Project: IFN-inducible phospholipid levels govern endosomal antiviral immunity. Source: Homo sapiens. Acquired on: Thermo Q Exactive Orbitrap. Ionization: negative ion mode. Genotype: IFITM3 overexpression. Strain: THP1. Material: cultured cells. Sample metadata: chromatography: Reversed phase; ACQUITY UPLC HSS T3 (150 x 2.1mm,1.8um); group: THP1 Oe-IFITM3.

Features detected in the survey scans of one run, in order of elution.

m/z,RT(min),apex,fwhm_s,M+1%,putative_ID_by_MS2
205.1601,7.14,1.4e5,5,14,
321.2119,7.16,1.7e5,4,16,
473.2847,7.22,1.1e5,3,32,
301.2186,7.32,1.1e5,4,21,
239.2024,7.40,1.4e5,5,14,
277.2185,7.52,2.2e5,4,21,
599.3232,7.53,3.1e5,4,30,LPI 18:0; C27H53O12P [M-H]-
540.3332,7.63,2.5e5,5,30,
554.3489,7.63,2.4e5,5,33,
227.2022,7.66,2.0e6,5,15,
452.2805,7.81,1.5e5,4,23,LPE 16:0; C21H44NO7P [M-H]-
478.2961,8.05,1.2e5,5,26,
253.2182,8.14,2.3e6,5,17,
303.2343,8.16,1.2e5,5,22,
526.3538,8.23,1.7e5,6,29,
540.3696,8.23,1.4e5,5,32,
436.2851,8.35,6.4e5,5,24,
279.2341,8.40,1.0e6,5,20,
241.2180,8.42,8.6e5,5,16,
279.2341,8.67,3.9e5,4,20,
341.2711,8.70,1.2e5,4,20,
339.2343,8.74,1.1e5,4,27,
267.2341,8.84,2.4e5,6,19,
433.3342,8.84,1.2e5,5,30,
480.3116,9.04,5.6e5,5,25,
465.3063,9.04,4.2e5,4,31,
255.2338,9.13,3.0e7,5,18,
391.2902,9.13,5.6e5,471,25,
337.2375,9.13,4.5e5,5,20,
355.1596,9.13,4.1e5,5,21,
587.5101,9.13,3.1e5,5,49,
323.2216,9.13,2.9e5,6,17,
533.4572,9.13,2.5e5,5,33,C32H62NaO4-
340.2120,9.13,2.1e5,5,17,
511.4751,9.13,1.4e5,5,33,
403.2658,9.13,1.1e5,7,40,
194.9059,9.13,1.1e5,8,-,
371.1545,9.13,1.0e5,5,21,
701.5972,9.13,1.0e5,5,53,
389.2926,9.22,1.7e5,4,23,
415.3083,9.22,1.3e5,4,23,
281.2497,9.35,9.4e6,5,20,
363.2532,9.35,1.4e5,5,25,
381.1754,9.35,1.3e5,5,23,
349.2374,9.35,1.2e5,5,25,
242.1769,9.35,1.2e5,5,-,
613.5260,9.35,1.1e5,5,42,
464.3165,9.52,5.6e5,5,24,
242.1770,9.58,1.6e5,4,14,
307.2657,9.73,1.4e5,5,24,
269.2497,9.76,4.5e5,5,19,
403.2659,9.76,2.9e5,5,32,
369.3026,9.89,1.9e5,5,24,
903.5643,10.06,1.6e5,6,49,
505.3351,10.17,1.2e5,6,36,
417.3241,10.21,2.3e5,7,26,
403.3082,10.21,2.2e5,7,23,
929.5808,10.21,1.1e5,7,52,
383.3184,10.24,1.2e5,7,21,
901.5495,10.26,1.4e5,8,-,
903.5642,10.33,1.8e5,8,49,
283.2653,10.35,2.4e7,6,20,
365.2686,10.35,8.2e5,6,20,
351.2531,10.35,8.0e5,6,20,
589.5202,10.35,5.3e5,6,39,C36H70NaO4-
368.2430,10.35,5.1e5,6,20,
855.5068,10.35,4.7e5,6,51,PI 36:5; C45H77O13P [M-H]-
615.5415,10.35,3.5e5,6,39,
383.1910,10.35,3.4e5,6,26,
729.6288,10.35,2.2e5,6,52,
379.2537,10.35,2.1e5,6,-,
341.2241,10.35,1.8e5,6,20,
493.3410,10.35,1.6e5,6,28,
399.1859,10.35,1.5e5,6,-,
329.2712,10.35,1.3e5,6,-,
433.2565,10.35,1.2e5,7,24,
881.5229,10.40,3.7e5,10,49,PI 38:6; C47H79O13P [M-H]-
309.2813,10.44,2.9e5,7,22,
831.5074,10.44,1.2e5,13,37,
441.3393,10.47,1.2e5,6,32,
459.3290,10.49,2.1e6,7,35,
505.3351,10.49,2.1e5,8,40,
1151.7114,10.51,3.0e5,7,63,
771.5220,10.60,1.3e5,14,42,
857.5227,10.72,1.2e6,7,50,
807.5070,10.74,6.8e5,8,45,PI 32:1; C41H77O13P [M-H]-
311.2970,10.74,3.0e5,6,19,
909.5544,10.79,1.5e5,11,50,
833.5227,10.81,1.2e6,10,48,
719.4903,10.86,2.7e5,6,44,PG 32:1; C38H73O10P [M-H]-
867.5433,10.86,1.5e5,6,48,
883.5382,10.88,5.3e6,7,52,
965.5417,10.88,2.1e5,7,58,
968.5155,10.88,1.9e5,7,50,
951.5259,10.88,1.5e5,7,58,
849.5690,10.88,1.5e5,6,52,C48H83O10P [M-H]-
297.2811,10.88,1.1e5,7,-,
397.3338,10.91,3.9e5,6,24,
747.5212,10.93,2.8e5,7,42,
745.5063,10.93,2.6e5,10,45,PG 34:2; C40H75O10P [M-H]-
859.5382,10.95,1.4e6,20,50,PI 36:3; C45H81O13P [M-H]-
773.5373,10.98,6.8e5,7,44,PG 36:2; C42H79O10P [M-H]-
871.5374,10.98,2.2e5,8,45,
771.5221,10.98,1.6e5,8,47,
821.5225,11.00,1.7e5,10,46,
505.3349,11.02,6.0e5,8,33,
869.5588,11.02,4.9e5,8,55,C47H83O12P [M-H]-
519.3501,11.02,3.6e5,8,35,
522.3246,11.02,2.6e5,6,44,
543.3616,11.02,1.1e5,7,43,
843.5426,11.05,3.2e5,7,47,C45H80O12P-
847.5380,11.05,2.3e5,13,53,PI 35:2; C44H81O13P [M-H]-
909.5542,11.07,6.3e5,7,54,PI 40:6; C49H83O13P [M-H]-
655.4246,11.07,2.1e5,4,-,
736.4957,11.07,1.2e5,8,50,
827.5851,11.14,3.4e5,6,55,PG 40:3; C46H85O10P [M-H]-
911.5692,11.21,2.7e6,7,54,
809.5220,11.21,1.7e5,8,56,
885.5533,11.23,1.3e7,7,53,
967.5567,11.23,4.1e5,8,53,
970.5305,11.23,3.2e5,8,55,
953.5411,11.23,3.2e5,7,60,
943.5114,11.23,1.1e5,8,-,
835.5377,11.26,6.6e6,8,47,
586.3294,11.26,2.4e5,81,43,
917.5408,11.26,2.0e5,8,47,
920.5156,11.26,1.7e5,10,52,
903.5250,11.26,1.6e5,8,51,
946.5311,11.28,2.0e5,17,50,
845.5578,11.28,1.3e5,17,45,
861.5532,11.30,7.3e6,12,51,
459.3285,11.30,1.3e6,8,36,
943.5566,11.30,2.4e5,12,51,
929.5409,11.30,2.0e5,12,55,C46H83NaO15P-
721.5060,11.32,2.8e5,4,-,PG 32:0; C38H75O10P [M-H]-
747.5212,11.35,9.7e6,6,44,
815.5092,11.35,3.0e5,6,49,
829.5246,11.35,2.7e5,6,38,
832.4992,11.35,2.6e5,6,43,
895.5745,11.35,1.2e5,8,58,
847.4474,11.35,1.1e5,6,-,
773.5373,11.37,5.1e5,8,42,PG 36:2; C42H79O10P [M-H]-
873.5529,11.37,4.6e5,8,49,PI 37:3; C46H83O13P [M-H]-
311.2967,11.39,9.6e5,6,22,
337.3126,11.39,3.1e5,8,25,
1254.7725,11.39,1.1e5,4,-,
915.6026,11.42,1.9e5,6,57,
777.5682,11.46,1.5e5,6,44,C42H82O10P-
803.5846,11.49,8.4e5,6,49,C44H85O10P [M-H]-
849.5535,11.49,5.7e5,11,51,PI 35:1; C44H83O13P [M-H]-
897.5899,11.51,3.4e5,8,58,C49H86O12P-
913.5851,11.53,7.3e5,8,57,PI 40:4; C49H87O13P [M-H]-
738.5112,11.53,4.4e5,8,49,
871.5743,11.53,4.3e5,10,53,
875.5690,11.56,3.5e5,20,49,PI 37:2; C46H85O13P [M-H]-
887.5692,11.58,7.3e6,17,52,
761.5370,11.58,4.3e5,7,47,
821.5584,11.58,3.9e5,11,42,
972.5471,11.58,2.4e5,17,49,
969.5724,11.58,2.4e5,18,56,
955.5569,11.58,1.9e5,18,54,
515.3914,11.60,1.1e5,10,37,
243.9000,11.65,6.9e5,96,-,
245.8955,11.65,2.5e5,99,-,
847.5736,11.65,1.8e5,15,47,
762.5107,11.65,1.5e5,7,53,
312.1734,11.67,2.8e5,295,-,
901.5848,11.70,2.6e5,10,59,PI 39:3; C48H87O13P [M-H]-
837.5525,11.70,1.8e5,13,-,
863.5690,11.72,9.0e6,11,49,PI 36:1; C45H85O13P [M-H]-
945.5723,11.72,3.0e5,11,49,
948.5469,11.72,2.6e5,14,46,
931.5567,11.72,2.3e5,11,51,
463.3301,11.72,1.8e5,109,-,
699.4810,11.72,1.7e5,25,58,
508.3515,11.72,1.5e5,167,-,
311.1699,11.74,1.5e6,295,-,
1175.7827,11.74,8.0e5,6,79,
326.1889,11.74,2.6e5,296,-,
1238.7777,11.74,1.4e5,6,-,
873.5895,11.74,1.3e5,20,-,
298.1575,11.74,1.1e5,278,-,
658.3693,11.74,1.1e5,162,47,
449.3142,11.77,3.0e5,94,31,
692.4690,11.77,2.2e5,10,39,
378.2776,11.77,1.4e5,377,-,
740.5268,11.79,2.5e5,14,48,
340.2044,11.79,2.2e5,298,-,
775.5528,11.81,2.0e6,6,49,PG 36:1; C42H81O10P [M-H]-
889.5840,11.81,1.7e6,15,50,PI 38:2; C47H87O13P [M-H]-
505.3771,11.81,6.3e5,154,36,
492.3639,11.81,3.7e5,154,-,
425.3654,11.81,3.7e5,7,31,
764.5267,11.81,2.5e5,17,46,
749.5376,11.81,2.0e5,4,38,PG 34:0; C40H79O10P [M-H]-
798.5330,11.81,1.3e5,29,51,
297.1540,11.84,5.9e5,295,-,
1285.7693,11.84,1.7e5,11,74,
1271.7536,11.84,1.4e5,11,66,
1225.7479,11.84,1.4e5,14,69,
